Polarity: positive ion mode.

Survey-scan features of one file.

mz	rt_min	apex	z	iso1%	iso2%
445.331	17.61	2.5e2	-	-	-
551.530	17.61	2.3e2	-	-	-
540.539	17.62	2.8e2	-	-	-
445.325	17.62	2.6e2	-	-	-
626.558	17.63	1.9e2	-	-	-
699.504	17.65	3.2e2	1	46	-
452.415	17.65	2.3e2	-	-	-
652.664	17.65	2.0e2	-	-	-
568.575	17.66	3.1e2	-	-	-
628.562	17.66	2.7e2	-	-	-
593.573	17.66	2.4e2	-	-	-
654.582	17.66	2.0e2	-	-	-
584.499	17.67	2.0e2	-	-	-
419.336	17.67	2.2e2	-	-	-
612.541	17.67	2.1e2	-	-	-
572.488	17.68	3.4e2	-	-	-
646.619	17.69	3.2e2	-	-	-
549.511	17.69	2.6e2	-	-	-
573.491	17.69	2.6e2	-	-	-
492.452	17.70	2.7e2	-	-	-
584.506	17.70	2.2e2	-	-	-
598.520	17.70	2.0e2	-	-	-
565.536	17.71	2.6e2	-	-	-
547.494	17.71	2.4e2	-	-	-
556.469	17.71	2.2e2	-	-	-
575.532	17.71	2.0e2	-	-	-
688.664	17.71	2.0e2	-	-	-
565.545	17.72	2.5e2	-	-	-
553.547	17.72	2.3e2	-	-	-
490.434	17.72	2.2e2	-	-	-
636.634	17.72	3.4e2	-	-	-
532.480	17.72	2.9e2	-	-	-
600.532	17.72	2.9e2	-	-	-
410.357	17.72	2.5e2	-	-	-
593.580	17.72	2.4e2	-	-	-
438.401	17.72	2.0e2	-	-	-
570.481	17.73	2.8e2	-	-	-
586.522	17.73	2.7e2	-	-	-
656.583	17.73	2.6e2	-	-	-
561.508	17.73	2.6e2	-	-	-
563.521	17.73	2.6e2	-	-	-
577.544	17.73	2.5e2	-	-	-
505.444	17.73	2.3e2	-	-	-
609.611	17.73	2.1e2	-	-	-
498.403	17.73	1.9e2	-	-	-
678.678	17.73	1.9e2	-	-	-
712.636	17.73	1.9e2	-	-	-
632.608	17.74	3.4e2	-	-	-
582.584	17.74	3.2e2	-	-	-
610.621	17.74	3.2e2	-	-	-
540.545	17.74	3.0e2	1	36	-
630.589	17.74	2.9e2	1	52	-
579.559	17.74	2.9e2	-	-	-
551.531	17.74	2.6e2	-	-	-
644.604	17.74	2.6e2	-	-	-
684.602	17.74	2.5e2	-	-	-
466.434	17.74	2.4e2	-	-	-
559.491	17.74	2.3e2	-	-	-
479.432	17.74	2.2e2	-	-	-
544.481	17.74	2.2e2	-	-	-
516.450	17.74	1.9e2	-	-	-
614.533	17.75	3.6e2	1	62	-
496.477	17.75	2.9e2	-	-	-
523.495	17.75	2.7e2	-	-	-
529.437	17.75	2.6e2	-	-	-
507.461	17.75	2.5e2	-	-	-
509.475	17.75	2.4e2	-	-	-
698.612	17.75	2.4e2	-	-	-
585.498	17.75	2.4e2	-	-	-
558.494	17.75	2.3e2	-	-	-
440.366	17.75	2.3e2	-	-	-
419.337	17.75	2.2e2	-	-	-
476.418	17.75	2.1e2	-	-	-
487.390	17.75	2.1e2	-	-	-
647.614	17.75	2.0e2	-	-	-
453.414	17.75	2.0e2	-	-	-
424.380	17.75	2.0e2	-	-	-
473.378	17.75	1.9e2	-	-	-
690.678	17.75	1.9e2	-	-	-
538.530	17.76	4.6e2	1	48	-
494.471	17.76	3.2e2	-	-	-
482.444	17.76	3.2e2	-	-	-
628.565	17.76	2.5e2	1	58	-
571.483	17.76	2.5e2	-	-	-
504.451	17.76	2.5e2	-	-	-
533.481	17.76	2.4e2	-	-	-
589.534	17.76	2.4e2	-	-	-
493.448	17.76	2.3e2	-	-	-
640.574	17.76	2.2e2	-	-	-
603.552	17.76	2.1e2	-	-	-
672.631	17.76	2.0e2	-	-	-
467.431	17.76	2.0e2	-	-	-
518.464	17.77	3.0e2	-	-	-
575.525	17.77	2.1e2	-	-	-
481.445	17.77	2.0e2	-	-	-
531.454	17.78	2.4e2	-	-	-
525.511	17.78	2.4e2	-	-	-
475.401	17.78	2.3e2	-	-	-
587.514	17.78	2.3e2	-	-	-
503.425	17.78	2.2e2	-	-	-
